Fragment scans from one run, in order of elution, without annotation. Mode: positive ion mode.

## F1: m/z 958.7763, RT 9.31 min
m/z | RelativeIntensity
301.1411 | 27
680.6213 | 100
958.7750 | 27

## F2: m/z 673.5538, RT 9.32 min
m/z | RelativeIntensity
358.3420 | 17
638.6179 | 100

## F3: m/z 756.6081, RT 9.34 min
m/z | RelativeIntensity
337.2412 | 12
397.2913 | 1
636.5303 | 1
696.5869 | 27
756.6080 | 100

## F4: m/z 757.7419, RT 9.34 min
m/z | RelativeIntensity
100.1128 | 19
337.2426 | 20
338.2465 | 15
367.2454 | 2
398.3091 | 2
417.3293 | 2
696.5958 | 6
697.5905 | 58
698.5781 | 2
757.7452 | 100

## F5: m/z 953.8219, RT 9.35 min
m/z | RelativeIntensity
149.0227 | 5
205.0845 | 8
279.1592 | 38
360.3518 | 6
640.6301 | 100
658.6401 | 6
675.6644 | 51
953.8155 | 11

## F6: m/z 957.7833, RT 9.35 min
m/z | RelativeIntensity
301.1424 | 26
640.6266 | 3
679.6114 | 100
680.6288 | 8
897.5707 | 3

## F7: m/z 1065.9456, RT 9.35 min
m/z | RelativeIntensity
149.0217 | 8
279.1574 | 6
360.3552 | 4
391.2859 | 100
408.3109 | 4
640.6290 | 71
658.6334 | 4
675.6696 | 38
1065.9415 | 58

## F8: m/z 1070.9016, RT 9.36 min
m/z | RelativeIntensity
413.2668 | 85
680.6224 | 96
1070.9027 | 100

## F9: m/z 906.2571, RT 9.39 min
m/z | RelativeIntensity
207.0309 | 1
221.0838 | 2
281.0516 | 3
295.1036 | 1
341.0181 | 3
355.0688 | 11
415.0397 | 1
429.0895 | 15
503.1068 | 1
651.1441 | 1
846.5907 | 1
889.2375 | 1
906.2640 | 100

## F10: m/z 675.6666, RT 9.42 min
m/z | RelativeIntensity
360.3521 | 15
640.6282 | 100
675.6657 | 12

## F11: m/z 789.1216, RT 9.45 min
m/z | RelativeIntensity
483.6633 | 2
483.6789 | 1
484.6604 | 30
485.6653 | 23
486.6648 | 3
611.8854 | 1
612.8842 | 21
613.8892 | 7
728.8154 | 1
789.1210 | 100

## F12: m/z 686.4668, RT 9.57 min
m/z | RelativeIntensity
113.1320 | 3
149.0225 | 28
167.0331 | 8
205.0859 | 9
261.1481 | 3
279.1587 | 34
391.2849 | 100
408.3116 | 4

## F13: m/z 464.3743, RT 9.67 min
m/z | RelativeIntensity
74.0975 | 61
149.0243 | 2
207.0331 | 2
301.1334 | 2
341.0255 | 2
343.0178 | 3
361.0408 | 3
404.9234 | 2
417.3086 | 2
429.0897 | 2
431.0863 | 2
447.1166 | 8
447.3453 | 2
464.3756 | 100

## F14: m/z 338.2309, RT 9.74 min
m/z | RelativeIntensity
59.0617 | 100
60.0624 | 4
60.0682 | 8
60.0812 | 21
149.0210 | 7
256.2591 | 8
256.9616 | 5
279.1546 | 3
280.0828 | 3

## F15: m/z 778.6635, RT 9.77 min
m/z | RelativeIntensity
221.0479 | 13
237.0428 | 4
461.2981 | 5
473.3326 | 22
489.3237 | 4
491.3410 | 5
725.6127 | 9
731.5831 | 3
743.6202 | 100
760.6595 | 3
761.6320 | 16
778.6628 | 91

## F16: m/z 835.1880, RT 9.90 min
m/z | RelativeIntensity
445.1989 | 1
529.7384 | 1
530.7321 | 14
531.7396 | 14
532.7447 | 11
533.7540 | 4
609.8668 | 1
610.8735 | 11
611.8781 | 7
612.8868 | 4
613.8822 | 1
613.9042 | 1
715.4596 | 14
716.4725 | 1
737.4354 | 1
775.0619 | 1
775.1758 | 1
775.4166 | 5
775.4597 | 2
775.4957 | 2
817.6699 | 1
835.1951 | 100

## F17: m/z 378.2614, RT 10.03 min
m/z | RelativeIntensity
83.0862 | 8
100.1117 | 100
149.0229 | 6
218.0587 | 4
256.9649 | 5
257.9695 | 3
279.1621 | 3
297.0097 | 7
300.8881 | 3
317.9128 | 3
325.2176 | 7
343.2314 | 12
361.2399 | 3
378.2657 | 83

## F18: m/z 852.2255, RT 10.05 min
m/z | RelativeIntensity
547.7655 | 17
548.3495 | 3
548.7752 | 16
549.3444 | 3
549.7799 | 7
550.7806 | 2
551.5085 | 4
574.5162 | 2
579.5339 | 10
611.8826 | 12
612.8871 | 9
787.6154 | 4
791.9796 | 2
800.6298 | 4
801.6378 | 13
805.6293 | 2
816.6657 | 4
817.6642 | 22
819.6353 | 2
835.6832 | 6
849.5018 | 2
852.2275 | 100

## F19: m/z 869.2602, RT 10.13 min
m/z | RelativeIntensity
563.7987 | 2
564.7997 | 25
565.8072 | 14
566.8022 | 1
596.8616 | 1
611.8798 | 1
612.8883 | 14
613.8950 | 5
869.2638 | 100

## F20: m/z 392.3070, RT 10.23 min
m/z | RelativeIntensity
71.0867 | 3
149.0224 | 100
150.0254 | 50
167.0331 | 14
168.0359 | 7
279.1585 | 5
280.1630 | 8

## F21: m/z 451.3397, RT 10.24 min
m/z | RelativeIntensity
59.0615 | 100
60.0633 | 25
60.0833 | 14
88.1127 | 13
102.1265 | 48
149.0230 | 10
173.0795 | 36
286.9536 | 10
301.1395 | 51
308.9689 | 15
346.9279 | 12
347.0133 | 14
350.3274 | 8
350.3512 | 15
372.9250 | 15
373.9682 | 18
390.9848 | 17
391.1099 | 9
391.2188 | 8
392.0986 | 17
392.1908 | 8
392.2755 | 16

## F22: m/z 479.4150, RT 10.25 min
m/z | RelativeIntensity
88.1124 | 100
89.1155 | 24

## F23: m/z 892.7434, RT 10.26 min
m/z | RelativeIntensity
323.0990 | 12
575.3770 | 26
603.8157 | 3
815.6357 | 12
827.6608 | 91
845.6744 | 16
857.7079 | 100
875.7144 | 31
892.7454 | 97

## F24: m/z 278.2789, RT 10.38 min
m/z | RelativeIntensity
121.0279 | 4
149.0228 | 100
205.0852 | 15

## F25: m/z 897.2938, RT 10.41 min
m/z | RelativeIntensity
591.8263 | 1
592.8320 | 11
593.8395 | 11
594.8479 | 9
595.8526 | 6
596.8563 | 4
597.8616 | 1
607.8568 | 1
608.8693 | 5
609.8702 | 6
610.8618 | 3
610.8892 | 1
611.8683 | 1
611.8914 | 1
612.8893 | 1
743.4482 | 1
832.6705 | 1
837.4024 | 1
861.3611 | 1
894.4345 | 1
897.2938 | 100

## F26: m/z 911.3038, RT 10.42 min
m/z | RelativeIntensity
605.8380 | 1
606.8453 | 12
607.8483 | 13
608.8570 | 9
609.8642 | 4
610.8706 | 9
611.8798 | 7
612.8893 | 3
613.8925 | 1
818.5211 | 1
832.5302 | 1
911.3063 | 100

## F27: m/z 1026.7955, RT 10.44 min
m/z | RelativeIntensity
281.0514 | 37
355.0677 | 100
356.0713 | 21
371.1033 | 81
372.1050 | 27
373.0978 | 17
429.0970 | 42
430.0894 | 39
445.1200 | 22
921.2847 | 33
923.2961 | 28
924.3134 | 57
925.3008 | 93
925.3474 | 35
926.3118 | 35
949.6167 | 43
963.6688 | 19
966.3759 | 18
966.5470 | 36
966.7742 | 32
966.9648 | 18
967.4182 | 21

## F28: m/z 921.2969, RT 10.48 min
m/z | RelativeIntensity
611.8781 | 1
612.8857 | 1
613.8917 | 4
614.8956 | 13
615.8983 | 19
616.9012 | 18
617.9053 | 1
632.8516 | 1
633.8573 | 1
918.3681 | 1
921.3040 | 100

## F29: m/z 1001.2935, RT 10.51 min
m/z | RelativeIntensity
100.1127 | 3
101.1087 | 3
102.1282 | 89
103.1308 | 4
919.2839 | 86
923.3079 | 11
998.2367 | 3
1001.2881 | 100

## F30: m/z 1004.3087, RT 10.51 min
m/z | RelativeIntensity
919.2833 | 4
922.3016 | 100
1004.3024 | 88

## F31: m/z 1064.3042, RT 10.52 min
m/z | RelativeIntensity
355.0659 | 8
371.1011 | 7
372.1072 | 2
430.0824 | 3
445.1166 | 3
612.8914 | 4
613.8849 | 3
918.2742 | 2
918.3741 | 3
919.2817 | 3
920.2848 | 4
920.3119 | 2
921.3036 | 23
922.3020 | 27
924.3109 | 34
1004.1920 | 3
1004.2437 | 2
1004.3038 | 5
1020.2596 | 3
1023.2154 | 2
1023.2742 | 9
1064.2922 | 100

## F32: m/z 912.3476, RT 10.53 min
m/z | RelativeIntensity
606.8465 | 7
607.8560 | 85
608.8627 | 100
609.8679 | 94
610.8730 | 71
611.8799 | 50
612.8876 | 31
613.8927 | 14

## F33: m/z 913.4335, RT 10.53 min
m/z | RelativeIntensity
607.8552 | 10
608.8624 | 88
609.8679 | 100
610.8740 | 87
611.8802 | 62
612.8878 | 37
613.8911 | 18

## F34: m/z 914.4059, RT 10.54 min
m/z | RelativeIntensity
608.8615 | 12
609.8676 | 88
610.8747 | 100
611.8801 | 81
612.8873 | 50
613.8927 | 22
614.8979 | 3

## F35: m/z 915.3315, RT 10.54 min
m/z | RelativeIntensity
609.8682 | 7
610.8738 | 47
611.8807 | 49
612.8868 | 36
613.8934 | 16
614.8956 | 2
912.4139 | 1
915.3347 | 100

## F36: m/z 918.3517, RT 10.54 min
m/z | RelativeIntensity
612.8866 | 23
613.8917 | 68
614.8993 | 23
615.8979 | 2
915.4190 | 3
918.3518 | 100

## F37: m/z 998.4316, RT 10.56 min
m/z | RelativeIntensity
100.1129 | 4
101.1117 | 2
102.1297 | 7
103.0851 | 2
612.8911 | 11
613.8978 | 9
744.4717 | 1
916.2678 | 14
916.3040 | 2
920.2505 | 2
920.3105 | 1
938.6207 | 9
938.6776 | 2
980.6865 | 2
998.4244 | 100

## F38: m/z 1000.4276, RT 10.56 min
m/z | RelativeIntensity
100.1130 | 2
102.1275 | 6
613.8934 | 1
817.5082 | 1
851.5516 | 1
893.6470 | 4
905.5873 | 1
918.2762 | 17
918.3150 | 5
919.2866 | 1
919.3085 | 1
919.6223 | 1
922.2809 | 2
922.3212 | 4
923.3110 | 1
935.6303 | 1
940.4514 | 1
940.6418 | 1
962.4231 | 1
965.6576 | 1
965.6966 | 2
1000.4354 | 100

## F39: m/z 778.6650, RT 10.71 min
m/z | RelativeIntensity
221.0464 | 14
237.0454 | 4
461.2933 | 5
473.3315 | 22
489.3315 | 3
491.3416 | 5
579.5400 | 6
713.5787 | 4
725.6107 | 9
743.4657 | 3
743.6210 | 90
761.6362 | 19
778.6589 | 100

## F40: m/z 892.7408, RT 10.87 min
m/z | RelativeIntensity
323.0976 | 12
575.3805 | 24
815.6284 | 8
827.6589 | 91
845.6755 | 16
857.7072 | 97
875.7234 | 25
892.7431 | 100

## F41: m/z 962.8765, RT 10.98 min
m/z | RelativeIntensity
114.0909 | 45
579.5385 | 100
675.5042 | 7
675.5317 | 7
693.5046 | 7
871.7574 | 7
871.7756 | 7
871.8104 | 10
927.7783 | 48
927.8127 | 12
927.8446 | 8
945.7422 | 11
945.8047 | 64
945.8619 | 4

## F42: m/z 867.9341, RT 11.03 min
m/z | RelativeIntensity
579.5349 | 73
580.5383 | 100

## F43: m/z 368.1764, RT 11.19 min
m/z | RelativeIntensity
88.1125 | 100
89.1153 | 49
90.1189 | 8
323.3078 | 4

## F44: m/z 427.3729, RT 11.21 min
m/z | RelativeIntensity
62.9840 | 12
88.1130 | 17
102.1282 | 8
104.9888 | 8
105.0298 | 40
121.0979 | 16
128.9546 | 8
139.1099 | 18
149.0187 | 34
149.0992 | 8
185.1167 | 76
195.0046 | 15
262.9791 | 66
301.1448 | 20
315.2539 | 17
341.1362 | 45
344.9893 | 85
355.8731 | 9
366.9164 | 9
369.3514 | 100
383.1826 | 97
386.3854 | 37

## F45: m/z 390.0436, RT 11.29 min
m/z | RelativeIntensity
88.1124 | 22
104.9998 | 10
111.0460 | 12
111.0951 | 17
129.0555 | 19
130.0555 | 14
149.0171 | 13
149.0300 | 25
281.2393 | 17
285.9801 | 10
294.9073 | 15
313.2801 | 26
348.9933 | 13
349.0703 | 42
355.0594 | 11
355.2556 | 50
355.2871 | 100
355.3141 | 19
373.2017 | 11
373.2326 | 15
373.2740 | 39
373.3152 | 55

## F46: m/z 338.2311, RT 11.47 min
m/z | RelativeIntensity
59.0617 | 100
60.0652 | 16
60.0823 | 23
88.1123 | 4
149.0225 | 7
256.2647 | 3
279.1583 | 5
321.3138 | 5

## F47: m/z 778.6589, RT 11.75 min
m/z | RelativeIntensity
221.0472 | 13
237.0446 | 4
461.2971 | 5
473.3281 | 23
491.3401 | 5
579.5339 | 6
725.6115 | 9
731.5883 | 3
743.4581 | 4
743.6230 | 94
761.6306 | 18
778.6594 | 100

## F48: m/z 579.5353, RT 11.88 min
m/z | RelativeIntensity
301.1411 | 100
579.5325 | 10

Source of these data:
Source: Mus musculus
Study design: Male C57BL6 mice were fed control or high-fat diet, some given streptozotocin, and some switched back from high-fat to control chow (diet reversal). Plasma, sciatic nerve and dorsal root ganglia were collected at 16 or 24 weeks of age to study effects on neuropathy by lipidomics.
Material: lipid standards
Strain: C57BL/6
Run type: standard
Study: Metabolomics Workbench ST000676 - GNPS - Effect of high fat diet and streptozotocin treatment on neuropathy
